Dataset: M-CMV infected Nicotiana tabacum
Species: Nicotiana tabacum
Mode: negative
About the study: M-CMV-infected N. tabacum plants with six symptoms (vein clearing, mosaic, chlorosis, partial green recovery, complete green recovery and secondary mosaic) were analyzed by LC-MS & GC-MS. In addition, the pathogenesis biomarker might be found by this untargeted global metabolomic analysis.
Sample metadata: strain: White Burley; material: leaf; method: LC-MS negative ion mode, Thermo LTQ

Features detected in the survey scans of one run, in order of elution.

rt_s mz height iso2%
136 263.2 1.7e3 -
136 417.3 1.6e3 -
136 192.1 9.9e2 -
136 237.9 5.1e2 -
136 461.3 1.3e3 -
136 236.4 1.1e3 -
136 433.2 1.1e3 -
136 360.4 5.4e2 -
137 363.3 1.4e3 -
137 314.9 8.6e2 -
137 298.2 8.5e2 -
137 430.2 6.2e2 -
137 493.3 5.4e2 -
137 367.3 1.9e3 -
137 218.0 1.3e3 -
137 390.1 1.2e3 -
137 431.3 1.2e3 -
137 407.2 1.2e3 -
137 350.3 1.1e3 -
137 421.0 9.5e2 -
137 414.0 8.9e2 -
137 317.3 8.2e2 -
137 388.3 7.3e2 -
137 399.0 6.6e2 -
137 592.4 6.6e2 -
137 391.1 6.5e2 -
137 406.1 5.8e2 -
138 513.2 1.9e3 -
138 385.1 1.6e3 -
138 336.2 9.3e2 -
138 321.2 8.4e2 -
138 215.2 2.3e3 -
138 386.2 8.7e2 -
138 387.2 6.5e2 -
138 592.0 5.3e2 -
139 455.1 2.0e3 -
139 343.2 6.7e2 -
139 403.1 6.5e2 -
139 409.2 6.3e2 -
139 529.3 5.7e2 -
139 467.3 5.3e2 -
139 393.2 1.5e3 -
139 111.2 1.4e3 -
140 307.3 5.2e3 -
140 289.3 1.9e3 -
140 514.2 8.4e2 -
140 279.1 5.5e3 -
140 784.2 1.6e3 -
140 361.3 1.0e3 -
140 268.2 8.0e2 -
140 359.2 8.0e2 -
140 354.3 7.6e2 -
140 140.1 6.9e2 -
140 317.9 6.0e2 -
140 462.3 5.0e2 -
141 349.2 1.9e3 -
141 417.3 1.6e3 -
141 265.1 1.1e3 -
141 416.4 8.1e2 -
141 481.4 6.1e2 -
142 450.2 4.1e3 -
142 458.3 1.2e3 -
142 228.3 7.9e2 -
142 526.1 1.1e3 -
142 400.5 5.0e2 -
143 390.2 8.4e2 -
144 368.0 5.5e3 -
144 350.1 1.9e3 -
144 371.2 1.1e3 -
144 419.2 6.4e2 -
144 501.2 6.3e2 -
144 386.1 1.1e3 -
144 323.0 9.0e2 -
144 385.1 8.8e2 -
144 363.2 7.5e2 -
144 324.1 5.8e2 -
144 388.8 5.8e2 -
145 321.1 1.0e3 -
145 367.2 8.2e2 -
145 436.2 7.6e2 -
145 364.5 6.4e2 -
145 362.2 6.3e2 -
145 383.2 5.8e2 -
145 163.0 5.6e3 -
145 484.2 7.7e2 -
145 400.2 5.3e2 -
145 479.3 5.0e2 -
146 486.2 1.4e3 -
146 441.3 9.5e2 -
146 458.4 6.8e2 -
146 251.2 6.5e2 -
146 317.0 5.9e2 -
146 327.2 5.5e2 -
146 281.2 1.4e3 -
146 433.2 1.4e3 -
146 563.3 1.3e3 -
146 328.5 5.2e2 -
147 386.4 6.9e2 -
147 405.1 5.4e2 -
147 194.9 4.9e3 18
